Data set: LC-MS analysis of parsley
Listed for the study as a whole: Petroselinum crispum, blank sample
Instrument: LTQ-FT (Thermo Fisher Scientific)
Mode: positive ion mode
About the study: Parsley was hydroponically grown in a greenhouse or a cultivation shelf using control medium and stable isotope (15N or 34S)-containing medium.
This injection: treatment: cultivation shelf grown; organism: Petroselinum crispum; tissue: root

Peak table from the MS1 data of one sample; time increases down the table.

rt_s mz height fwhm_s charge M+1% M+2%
3340 650.3100 5.0e4 13 1 35 -
3340 799.2071 4.5e4 17 1 36 -
3340 433.2329 4.2e4 13 1 26 -
3340 614.3487 3.6e4 10 - - -
3340 552.9153 3.0e4 10 - - -
3342 183.0860 4.7e4 60 1 7 -
3357 664.3004 4.9e4 24 1 41 -
3357 403.3316 2.9e4 12 1 29 -
3360 584.2633 5.8e4 25 1 34 -
3360 580.2321 4.8e4 20 1 27 -
3360 614.3289 3.9e4 18 - - -
3360 582.2476 3.6e4 16 1 25 -
3360 691.1176 3.2e4 22 - - -
3360 552.9005 3.1e4 39 - - -
3362 614.3343 3.5e4 26 - - -
3365 1106.5733 7.1e4 14 1 50 23
3365 927.4942 4.6e4 16 1 62 11
3369 503.2859 3.1e4 15 1 28 -
3371 691.0961 3.0e4 17 - - -
3377 552.8848 3.1e4 19 - - -
3379 479.1543 1.3e5 19 1 24 -
3381 740.2685 5.2e4 36 1 34 -
3381 552.8746 3.2e4 13 - - -
3388 624.2581 3.2e4 15 1 40 -
3392 614.3150 3.7e4 42 - - -
3392 691.1033 3.0e4 34 - - -
3394 454.2434 3.6e4 19 1 28 -
3396 552.8759 3.2e4 14 - - -
3398 974.5322 9.8e4 15 1 49 17
3398 439.3568 5.1e4 15 1 30 -
3398 957.5056 4.8e4 10 1 66 -
3398 795.4525 4.4e4 15 1 47 16
3398 614.3040 3.6e4 27 - - -
3402 436.2327 3.8e4 27 1 27 -
3404 758.2798 1.1e5 21 1 38 9
3404 773.2652 4.7e4 17 1 42 -
3404 614.2848 3.6e4 15 - - -
3404 691.0635 3.2e4 15 - - -
3404 552.8577 3.0e4 15 - - -
3409 616.2897 3.3e4 25 1 36 -
3417 348.6670 3.7e4 15 2 27 -
3417 696.3266 3.3e4 15 1 26 -
3419 614.3110 3.1e4 19 - - -
3421 552.8700 3.3e4 25 - - -
3421 691.0835 3.0e4 29 - - -
3423 742.2840 1.4e5 19 1 40 7
3425 724.3218 4.2e4 15 1 31 5
3430 183.0860 3.7e4 56 - - -
3434 726.2897 1.3e5 15 1 39 6
3434 614.2754 3.3e4 15 - - -
3438 772.2952 9.9e4 56 1 36 8
3438 437.2641 3.1e4 15 1 24 -
3448 377.2796 5.5e4 12 1 27 -
3450 592.3739 9.4e4 16 1 34 -
3450 885.2078 7.1e4 14 1 40 17
3450 581.2705 4.4e4 18 1 23 -
3452 650.3102 6.9e4 16 1 34 6
3452 614.3221 3.4e4 40 - - -
3452 552.8934 3.0e4 10 - - -
3460 648.2953 4.8e4 14 1 32 -
3460 183.0862 4.3e4 24 - - -
3460 780.2949 3.0e4 16 1 29 -
3462 566.2531 1.0e5 14 1 33 -
3462 724.3226 5.8e4 14 1 44 -
3462 614.3099 4.3e4 22 - - -
3462 691.0964 3.7e4 16 - - -
3462 552.8803 3.7e4 22 - - -
3468 247.0963 3.7e4 11 1 16 -
3476 598.2787 9.4e4 15 1 33 6
3476 305.1017 4.4e4 20 - - -
3478 614.2964 3.5e4 41 - - -
3480 371.6698 4.5e4 12 2 27 -
3482 741.2831 1.1e5 10 - - -
3482 453.1388 7.4e4 18 1 21 -
3482 470.1653 3.6e4 18 1 22 -
3487 582.2477 1.0e5 26 1 30 -
3494 772.2954 6.5e4 26 - - -
3496 1098.3896 3.7e4 14 1 58 16
3496 470.2746 2.9e4 12 1 21 -
3498 800.2979 3.3e4 16 1 55 -
3502 602.2737 1.1e5 24 1 32 5
3502 859.2651 7.2e4 16 1 46 17
3502 624.2582 4.7e4 14 1 27 -
3502 664.3260 3.5e4 22 1 39 -
3503 774.3112 9.7e4 16 1 32 8
3509 596.2633 5.9e4 16 1 31 -
3511 561.2916 6.8e4 18 1 23 -
3514 183.0861 3.7e4 34 1 10 -
3522 782.3096 4.8e4 16 1 44 -
3522 470.1952 3.2e4 24 2 56 -
3524 614.3029 3.4e4 19 - - -
3524 183.0862 3.1e4 12 - - -
3524 552.8755 2.9e4 16 - - -
3530 724.3219 9.9e4 18 1 31 8
3534 598.2786 7.5e4 18 1 25 -
3536 368.2428 3.9e4 14 1 20 -
3538 183.0862 3.3e4 15 - - -
3545 450.2483 3.1e4 11 1 24 -
3547 371.6698 4.3e4 13 - - -
3547 614.3075 4.0e4 21 - - -
3547 552.8791 3.4e4 17 - - -
3557 614.3109 3.6e4 10 - - -
3557 691.0969 3.3e4 30 - - -
3557 552.8825 3.2e4 13 - - -
3557 564.2372 2.9e4 19 1 28 -
3559 624.2582 7.7e4 15 1 30 5
3560 691.1063 3.0e4 19 - - -
3562 796.2889 3.7e4 19 1 32 -
3562 552.8898 3.2e4 30 - - -
3564 438.2483 6.7e4 13 1 28 -
3564 782.3277 4.0e4 13 1 32 -
3566 613.2966 3.3e4 19 - - -
3568 614.3198 3.8e4 32 - - -
3570 648.2945 5.6e4 14 1 35 -
3570 183.0861 3.0e4 54 - - -
3580 724.3219 5.1e4 29 1 41 10
3589 726.2897 2.9e4 17 1 35 -
3597 741.2826 5.8e4 16 1 42 7
3597 614.2739 5.4e4 24 1 28 6
3605 401.3160 6.8e4 13 1 23 -
3610 576.3793 9.9e4 13 1 41 5
3610 552.8634 3.0e4 33 - - -
3614 767.3168 5.2e4 16 1 35 -
3614 436.2249 4.4e4 14 1 21 28
3614 614.2957 3.1e4 21 - - -
3614 691.0755 3.0e4 16 - - -
3619 830.3308 2.9e4 18 1 49 -
3621 398.2436 8.8e4 14 1 22 -
3621 278.2113 5.2e4 14 1 19 -
3623 614.3057 3.3e4 26 1 22 -
3623 552.8777 3.0e4 16 - - -
3624 598.2788 9.8e4 13 1 27 6
3624 662.3104 3.7e4 13 1 48 -
3624 183.0862 2.9e4 15 - - -
3632 626.2737 7.3e4 14 1 31 -
3632 596.2632 4.4e4 32 1 28 -
3634 973.5002 3.3e4 15 1 52 19
3634 183.0861 3.0e4 29 - - -
3641 772.2952 3.3e4 25 1 38 -
3643 796.2881 1.2e5 25 1 39 -
3645 782.3093 1.1e5 15 1 37 5
3645 712.3584 5.6e4 15 1 33 7
3647 788.3260 1.1e5 17 1 37 8
3655 449.3370 4.6e4 14 1 25 -
3664 564.2370 7.9e4 19 1 32 -
3664 552.8867 2.9e4 34 - - -
3673 596.2630 9.7e4 29 1 27 5
3681 796.2885 6.2e4 28 1 37 -
3687 741.2831 4.1e4 17 1 33 -
3687 614.3275 3.6e4 16 - - -
3689 712.3589 9.4e4 15 1 35 8
3689 725.2886 4.8e4 15 1 38 -
3689 681.2799 3.3e4 15 1 35 14
3691 552.8910 3.1e4 7 - - -
3696 552.8733 3.2e4 21 - - -
3700 614.3085 3.1e4 13 - - -
3704 564.2373 4.5e4 28 1 26 -
3704 468.2049 3.7e4 19 - - -
3704 614.2861 3.5e4 13 - - -
3704 552.8580 3.1e4 15 - - -
3704 691.0704 3.0e4 15 - - -
3705 670.3001 1.1e5 15 1 36 6
3722 798.2444 4.4e4 17 1 40 -
3724 896.4972 1.2e5 13 - - -
3724 316.1729 5.6e4 6 - - -
3726 566.4010 1.0e5 13 1 46 -
3726 565.9504 3.7e4 18 2 94 -
3728 789.7988 1.3e5 16 - - -
3728 1382.1094 1.3e5 21 - - -
3728 613.6918 1.3e5 18 - - -
3728 518.0906 1.2e5 16 2 31 -
3728 569.2391 1.2e5 16 - - -
3728 394.9063 1.1e5 18 - - -
3728 966.1206 1.1e5 18 - - -
3728 564.7191 1.0e5 18 - - -
3728 480.4923 9.9e4 18 - - -
3728 482.1015 9.2e4 18 - - -
3728 520.3380 8.7e4 16 - - -
3728 405.2389 8.3e4 13 - - -
3728 957.1266 7.9e4 19 - - -
3728 840.1450 7.9e4 19 - - -
3728 241.1588 7.5e4 10 - - -
3728 674.4835 7.5e4 18 - - -
3728 460.7267 7.1e4 16 - - -
3728 566.1682 7.1e4 16 2 55 -
3728 566.3346 6.9e4 18 3 57 -
3728 425.2837 6.7e4 23 - - -
3728 611.6057 6.7e4 18 - - -
3728 421.2692 6.4e4 11 - - -
3728 460.7203 6.4e4 19 - - -
3728 552.8504 6.2e4 18 - - -
3728 368.5803 6.1e4 12 - - -
3728 437.2104 6.1e4 13 - - -
3728 963.5333 5.9e4 18 - - -
3728 449.9422 5.6e4 21 - - -
3728 527.0736 5.1e4 16 - - -
3728 359.7404 5.0e4 11 - - -
3728 566.0874 4.9e4 14 3 82 -
3728 514.7557 4.7e4 15 - - -
3728 449.3803 4.6e4 19 - - -
